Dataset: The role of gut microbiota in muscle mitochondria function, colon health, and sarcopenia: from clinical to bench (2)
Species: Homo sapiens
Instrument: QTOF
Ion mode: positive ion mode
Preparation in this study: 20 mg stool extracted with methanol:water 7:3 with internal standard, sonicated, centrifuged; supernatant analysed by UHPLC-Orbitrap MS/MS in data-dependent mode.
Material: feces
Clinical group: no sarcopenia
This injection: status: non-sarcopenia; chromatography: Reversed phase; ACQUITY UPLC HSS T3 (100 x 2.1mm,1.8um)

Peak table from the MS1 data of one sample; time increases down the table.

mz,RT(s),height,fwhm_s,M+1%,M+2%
87.044,162,7.0e2,6,-,-
197.079,162,3.7e2,6,-,-
108.044,162,2.6e2,2,-,-
126.999,162,2.5e2,7,-,-
155.107,163,3.7e2,9,-,-
111.984,163,3.6e2,9,-,-
331.949,163,3.3e2,4,-,-
68.995,163,7.7e2,59,-,-
235.095,163,4.1e2,28,-,-
111.044,163,4.0e2,16,-,-
215.083,164,7.9e2,5,-,-
104.993,164,5.3e2,55,-,-
262.981,164,4.6e2,11,-,-
72.081,164,4.4e2,6,-,-
230.118,164,3.6e2,8,-,-
182.050,164,3.3e2,2,-,-
74.932,164,2.7e2,5,-,-
281.106,164,7.3e2,4,-,-
246.170,164,5.5e2,4,-,-
56.966,164,3.1e2,6,-,-
261.128,165,3.5e2,4,-,-
264.134,165,4.5e2,2,-,-
260.103,165,3.9e2,2,-,-
241.106,165,3.5e2,5,-,-
267.168,165,3.0e2,3,-,-
188.073,165,6.1e2,2,-,-
153.054,165,3.5e2,6,-,-
85.065,165,2.7e2,5,-,-
120.081,166,1.1e3,4,-,-
211.096,166,1.0e3,27,-,-
180.102,166,8.8e2,4,-,-
210.113,166,6.1e2,2,-,-
141.091,166,6.1e2,22,-,-
223.096,166,3.7e2,6,-,-
93.070,166,3.2e2,7,-,-
86.061,166,3.0e2,4,-,-
361.174,166,3.0e2,2,-,-
118.086,166,2.7e2,5,-,-
253.105,166,8.9e2,19,-,-
209.079,166,7.5e2,10,-,-
197.117,166,7.2e2,34,-,-
315.134,166,6.5e2,4,-,-
268.118,166,6.2e2,3,-,-
221.013,166,5.6e2,2,-,-
165.090,166,4.1e2,17,-,-
123.080,166,4.0e2,20,-,-
239.128,166,3.6e2,8,-,-
295.116,166,3.4e2,3,-,-
177.055,166,3.3e2,2,-,-
111.080,166,3.0e2,6,-,-
213.112,167,8.6e2,13,-,-
165.054,167,6.4e2,3,-,-
79.055,167,3.6e2,16,-,-
301.119,167,3.2e2,3,-,-
169.086,167,1.1e3,22,-,-
195.101,167,7.8e2,34,-,-
193.084,167,6.3e2,53,-,-
281.149,167,4.7e2,5,-,-
277.987,167,4.5e2,2,-,-
97.065,167,4.4e2,26,-,-
91.055,167,4.3e2,14,-,-
183.065,167,3.4e2,3,-,-
300.145,168,5.8e2,3,-,-
143.020,168,2.7e2,3,-,-
136.062,168,1.1e3,3,-,-
188.165,168,8.6e2,3,-,-
338.967,169,3.6e2,6,-,-
318.155,170,7.0e2,4,-,-
221.068,170,3.4e2,3,-,-
293.149,170,4.2e2,5,-,-
345.080,170,2.4e2,2,-,-
363.162,171,9.1e2,3,-,-
358.206,171,7.1e2,2,-,-
317.147,171,5.0e2,3,-,-
113.964,171,4.2e2,27,-,-
262.981,171,3.9e2,7,-,-
72.081,171,3.4e2,5,-,-
146.060,172,5.4e2,5,-,-
307.176,172,1.0e3,3,-,-
89.060,173,5.5e2,4,-,-
232.097,173,5.5e2,3,-,-
310.202,173,4.5e2,3,-,-
139.075,174,3.0e2,5,-,-
274.202,174,2.8e2,5,-,-
291.172,175,9.8e2,6,-,-
184.111,175,3.7e2,4,-,-
79.055,175,3.3e2,3,-,-
259.939,175,3.1e2,6,-,-
176.989,175,2.8e2,7,-,-
217.097,175,4.2e2,3,-,-
130.065,175,3.3e2,4,-,-
337.185,176,3.7e2,2,-,-
153.980,176,3.0e2,3,-,-
295.116,176,3.0e2,3,-,-
263.139,176,4.8e2,2,-,-
312.181,177,7.4e2,4,-,-
137.060,177,4.9e2,8,-,-
246.008,177,4.5e2,2,-,-
155.107,177,3.2e2,5,-,-
190.049,177,6.1e2,2,-,-
